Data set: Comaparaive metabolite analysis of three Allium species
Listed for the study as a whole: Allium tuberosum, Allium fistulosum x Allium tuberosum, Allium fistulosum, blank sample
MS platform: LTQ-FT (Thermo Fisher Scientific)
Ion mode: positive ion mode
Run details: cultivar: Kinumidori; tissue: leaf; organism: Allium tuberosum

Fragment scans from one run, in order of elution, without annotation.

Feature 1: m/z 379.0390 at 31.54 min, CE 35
m/e: 310.003 311.000
Intensity: 334 1000

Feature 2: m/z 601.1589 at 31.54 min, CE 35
m/e: 318.856 360.853 363.076 378.879 405.034 421.033 464.883 479.179 515.107 583.135
Intensity: 45 38 33 213 44 28 1000 30 98 22

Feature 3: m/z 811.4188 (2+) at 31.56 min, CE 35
m/e: 666.109 679.855 680.480 722.747 736.604 737.549 787.887 788.716 1164.492 1165.492
Intensity: 151 229 363 116 1000 323 109 164 162 138

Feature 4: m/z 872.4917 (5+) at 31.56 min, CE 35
m/e: 520.365 567.995 576.902 801.859 965.692 1039.484 1068.357 1069.020 1106.898 1152.615
Intensity: 32 30 121 190 31 28 63 1000 58 47

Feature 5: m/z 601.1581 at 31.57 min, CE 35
m/e: 295.099 318.990 363.132 378.339 379.005 404.987 446.940 464.941 515.069 583.061
Intensity: 23 48 27 26 137 37 29 1000 80 45

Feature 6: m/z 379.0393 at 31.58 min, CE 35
m/e: 309.982 310.986
Intensity: 354 1000

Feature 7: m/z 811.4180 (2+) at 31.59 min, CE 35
m/e: 666.031 680.094 681.028 722.695 736.597 737.524 787.807 788.429 1164.527 1165.590
Intensity: 118 470 118 161 1000 152 100 73 165 115

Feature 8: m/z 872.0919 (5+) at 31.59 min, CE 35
m/e: 520.364 576.926 801.989 830.287 965.880 1039.544 1069.016 1070.986 1106.758 1152.616
Intensity: 64 112 171 41 47 28 1000 28 71 39

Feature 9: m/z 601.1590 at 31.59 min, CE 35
m/e: 318.970 360.987 362.927 378.889 405.021 446.986 464.272 464.906 514.997 583.045
Intensity: 67 50 28 189 40 34 99 1000 53 28

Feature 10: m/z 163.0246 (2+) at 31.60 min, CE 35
m/e: 73.025 87.068 89.098 91.029 93.065 103.007 107.073 120.926
Intensity: 246 81 38 136 34 31 42 1000

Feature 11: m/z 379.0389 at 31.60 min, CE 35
m/e: 310.001 310.964
Intensity: 369 1000

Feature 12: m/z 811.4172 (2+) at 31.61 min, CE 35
m/e: 666.055 680.101 681.081 722.611 736.585 737.488 788.077 1164.572 1165.568 1221.559
Intensity: 124 479 71 112 1000 171 179 154 114 72

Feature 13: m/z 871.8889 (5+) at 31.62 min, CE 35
m/e: 520.354 576.888 801.880 830.131 965.847 1039.538 1068.478 1069.099 1106.546 1144.115
Intensity: 101 170 225 61 125 54 450 1000 92 52

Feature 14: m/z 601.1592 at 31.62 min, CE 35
m/e: 318.951 360.908 363.034 378.900 404.904 420.947 446.902 465.005 514.992
Intensity: 60 32 33 167 41 22 32 1000 69

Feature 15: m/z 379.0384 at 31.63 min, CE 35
m/e: 309.993 311.044
Intensity: 346 1000

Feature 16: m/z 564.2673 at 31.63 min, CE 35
m/e: 213.001 356.941 374.302 374.905 392.959 410.736 534.385 535.009 536.951 542.669
Intensity: 121 49 32 183 1000 46 47 33 31 53

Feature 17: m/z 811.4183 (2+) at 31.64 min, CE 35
m/e: 666.060 679.831 680.535 722.610 736.572 737.412 788.102 1065.475 1164.566 1165.591
Intensity: 94 270 270 142 1000 169 181 76 150 99

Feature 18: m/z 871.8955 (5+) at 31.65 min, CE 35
m/e: 520.382 576.897 801.914 830.045 965.863 1039.596 1068.361 1069.028 1106.491 1152.583
Intensity: 51 110 159 41 64 27 87 1000 58 41

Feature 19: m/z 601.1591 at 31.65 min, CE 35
m/e: 318.981 360.928 363.115 378.897 405.003 447.077 464.916 515.077
Intensity: 50 34 38 191 27 22 1000 45

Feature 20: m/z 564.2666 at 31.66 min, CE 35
m/e: 212.995 230.971 248.917 291.042 356.861 374.865 392.993 410.811 534.612 542.532
Intensity: 118 24 23 45 55 223 1000 47 38 22

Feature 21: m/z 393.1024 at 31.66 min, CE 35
m/e: 127.084 212.995 230.990 248.952 273.066 291.013 349.074 357.007 374.952 383.901
Intensity: 76 123 160 69 167 729 31 214 1000 36

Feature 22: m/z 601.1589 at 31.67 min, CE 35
m/e: 319.087 360.866 362.949 378.942 405.009 446.896 464.267 464.996 515.055
Intensity: 40 30 27 199 35 21 134 1000 46

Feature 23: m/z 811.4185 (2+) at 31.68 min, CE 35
m/e: 666.608 680.144 681.075 723.148 736.587 737.515 788.174 1164.556 1165.544 1221.604
Intensity: 77 524 82 82 1000 209 189 180 104 78

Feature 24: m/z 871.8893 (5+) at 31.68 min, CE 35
m/e: 520.260 576.821 577.460 801.852 830.187 965.943 1068.891 1069.957 1106.583 1152.594
Intensity: 38 102 30 166 43 45 1000 53 80 38

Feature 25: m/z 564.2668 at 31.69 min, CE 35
m/e: 213.021 231.115 291.106 357.086 374.236 374.970 393.003 410.375 410.998 529.049
Intensity: 103 24 36 41 27 181 1000 27 23 34

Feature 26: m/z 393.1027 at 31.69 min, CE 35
m/e: 127.079 187.148 212.933 230.973 249.063 273.097 291.030 356.989 375.066
Intensity: 63 32 117 137 50 169 672 187 1000

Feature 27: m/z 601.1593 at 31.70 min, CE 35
m/e: 318.923 361.056 363.093 378.973 404.992 447.061 464.944 515.097
Intensity: 55 27 34 199 35 31 1000 35

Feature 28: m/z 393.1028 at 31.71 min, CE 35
m/e: 127.081 187.037 212.913 230.961 249.008 273.040 290.997 338.923 357.078 374.993
Intensity: 72 30 134 163 61 172 714 23 296 1000

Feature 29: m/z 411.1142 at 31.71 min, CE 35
m/e: 294.955 325.064 329.385 364.969 368.172 369.918 379.332 393.208 394.944 395.922
Intensity: 73 92 85 89 48 70 97 157 1000 215

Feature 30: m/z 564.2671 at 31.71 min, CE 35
m/e: 213.082 230.970 249.044 291.052 357.113 374.358 374.982 392.899 410.797 529.139
Intensity: 110 31 24 55 42 38 179 1000 40 23

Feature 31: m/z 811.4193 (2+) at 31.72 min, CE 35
m/e: 666.620 680.082 681.008 722.634 736.613 737.510 788.124 1065.455 1164.580 1165.559
Intensity: 65 506 77 135 1000 193 165 67 169 95

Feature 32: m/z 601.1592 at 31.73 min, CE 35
m/e: 295.103 318.937 360.913 362.998 379.023 405.003 447.027 464.849 514.957
Intensity: 20 37 31 33 148 24 21 1000 39

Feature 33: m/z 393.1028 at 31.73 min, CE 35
m/e: 127.077 186.994 212.965 231.166 248.961 273.124 291.080 338.864 357.074 375.113
Intensity: 60 44 130 107 55 172 660 22 249 1000

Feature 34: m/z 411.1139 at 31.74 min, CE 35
m/e: 251.241 255.020 325.024 364.108 364.988 367.063 392.722 393.351 395.048 396.065
Intensity: 54 52 77 63 69 101 117 121 1000 153

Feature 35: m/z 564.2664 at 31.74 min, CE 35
m/e: 213.023 230.896 248.975 290.994 357.029 374.187 375.057 392.967 529.211
Intensity: 122 31 22 44 54 27 193 1000 24

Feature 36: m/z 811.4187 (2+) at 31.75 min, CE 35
m/e: 665.984 679.777 680.533 722.636 736.304 737.000 788.130 1065.518 1164.545 1165.564
Intensity: 214 442 520 216 941 1000 291 145 275 167

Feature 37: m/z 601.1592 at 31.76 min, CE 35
m/e: 318.959 360.997 362.932 378.889 404.859 421.050 446.915 464.920 515.007
Intensity: 47 28 27 184 33 21 32 1000 40

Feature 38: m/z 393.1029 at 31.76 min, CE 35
m/e: 127.152 187.061 212.945 231.102 249.027 252.954 273.165 291.121 357.093 375.028
Intensity: 73 27 114 140 43 20 129 609 257 1000

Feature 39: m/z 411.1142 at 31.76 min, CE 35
m/e: 240.161 354.946 365.076 378.845 379.469 390.150 392.266 393.398 395.006 396.062
Intensity: 33 75 60 44 90 68 105 234 1000 162

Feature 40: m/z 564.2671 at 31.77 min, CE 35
m/e: 213.088 230.944 248.932 291.123 356.994 374.412 375.080 392.933 529.046
Intensity: 100 27 23 48 54 36 203 1000 29

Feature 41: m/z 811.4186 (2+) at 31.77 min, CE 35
m/e: 666.076 680.151 681.045 722.642 736.324 737.025 788.089 1164.572 1165.577 1221.570
Intensity: 199 866 128 196 924 1000 314 248 173 145

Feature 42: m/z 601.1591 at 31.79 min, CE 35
m/e: 318.863 360.998 363.097 378.948 405.034 420.873 447.042 464.229 464.961 514.994
Intensity: 63 34 39 178 36 26 23 118 1000 56

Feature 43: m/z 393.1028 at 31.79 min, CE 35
m/e: 127.120 149.065 187.081 212.964 231.064 249.013 273.100 291.075 356.957 375.013
Intensity: 73 24 40 97 150 46 154 678 198 1000

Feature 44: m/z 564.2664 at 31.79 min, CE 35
m/e: 213.033 230.966 248.865 291.101 356.897 374.362 374.968 392.953 410.688 529.043
Intensity: 113 34 29 43 53 49 197 1000 48 35

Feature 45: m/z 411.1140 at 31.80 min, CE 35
m/e: 323.149 365.091 367.133 383.339 384.438 391.931 393.221 394.993 396.092 397.253
Intensity: 36 109 42 246 36 155 346 1000 375 54

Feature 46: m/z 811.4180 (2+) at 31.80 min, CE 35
m/e: 665.871 679.823 680.518 722.628 736.351 737.055 788.092 793.276 1164.516 1165.631
Intensity: 171 524 500 258 1000 997 375 161 298 209

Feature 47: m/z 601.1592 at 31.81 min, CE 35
m/e: 319.040 360.860 362.972 378.791 405.155 421.106 447.011 464.906 514.983
Intensity: 34 39 23 171 22 21 25 1000 47

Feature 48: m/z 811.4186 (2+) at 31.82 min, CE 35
m/e: 666.051 680.046 681.021 723.012 736.605 737.551 788.143 793.587 1164.586 1165.537
Intensity: 118 458 89 77 1000 131 210 100 147 95

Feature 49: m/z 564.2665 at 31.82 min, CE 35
m/e: 212.977 248.894 291.052 357.055 375.008 392.935 410.752 528.987 534.585 542.991
Intensity: 124 34 52 51 185 1000 64 39 67 48

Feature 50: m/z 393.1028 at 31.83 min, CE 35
m/e: 127.132 187.106 212.817 231.055 249.048 273.081 291.094 356.993 374.995
Intensity: 77 35 94 167 68 189 678 237 1000

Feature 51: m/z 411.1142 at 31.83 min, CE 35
m/e: 331.004 337.393 364.904 367.042 367.944 384.874 392.393 393.347 394.918 396.121
Intensity: 38 40 194 147 63 62 285 316 1000 199

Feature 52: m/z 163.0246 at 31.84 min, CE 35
m/e: 73.017 81.063 87.010 91.113 99.088 103.059 111.086 113.144 119.024 120.917
Intensity: 85 279 46 83 21 21 36 34 56 1000

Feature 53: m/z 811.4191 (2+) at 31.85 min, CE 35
m/e: 666.089 680.082 681.025 722.677 736.586 737.559 788.621 793.199 1164.533 1165.585
Intensity: 129 442 93 119 1000 124 110 78 149 87

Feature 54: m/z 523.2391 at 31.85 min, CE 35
m/e: 313.116 361.065 457.533 466.347 471.437 502.450 504.724 505.335 506.879 514.925
Intensity: 289 937 553 780 303 345 1000 882 392 494

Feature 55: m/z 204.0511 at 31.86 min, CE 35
m/e: 147.172 156.068 161.959 167.105 168.851 176.024 176.992 183.170 186.076 191.878
Intensity: 214 279 342 245 218 969 694 709 296 1000

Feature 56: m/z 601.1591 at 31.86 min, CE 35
m/e: 319.008 362.990 378.444 379.063 404.846 446.881 457.123 464.835 514.954 556.975
Intensity: 29 34 39 130 32 31 27 1000 83 28

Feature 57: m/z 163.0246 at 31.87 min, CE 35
m/e: 72.966 81.062 87.105 91.103 93.050 103.016 111.061 113.089 119.054 120.953
Intensity: 80 339 44 76 22 26 26 36 70 1000

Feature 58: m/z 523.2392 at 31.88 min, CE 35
m/e: 312.946 359.112 360.999 442.180 481.870 491.387 503.200 504.374 505.140 514.429
Intensity: 596 233 252 259 381 230 289 246 1000 231

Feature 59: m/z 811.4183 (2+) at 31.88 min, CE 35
m/e: 666.093 680.078 681.111 722.690 736.320 736.993 788.101 801.724 1164.521 1165.565
Intensity: 198 798 111 164 829 1000 340 109 239 192

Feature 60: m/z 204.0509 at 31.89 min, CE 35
m/e: 156.014 161.206 162.917 168.048 175.919 176.924 182.991 189.099 191.884 195.034
Intensity: 113 105 184 209 1000 294 565 140 721 154
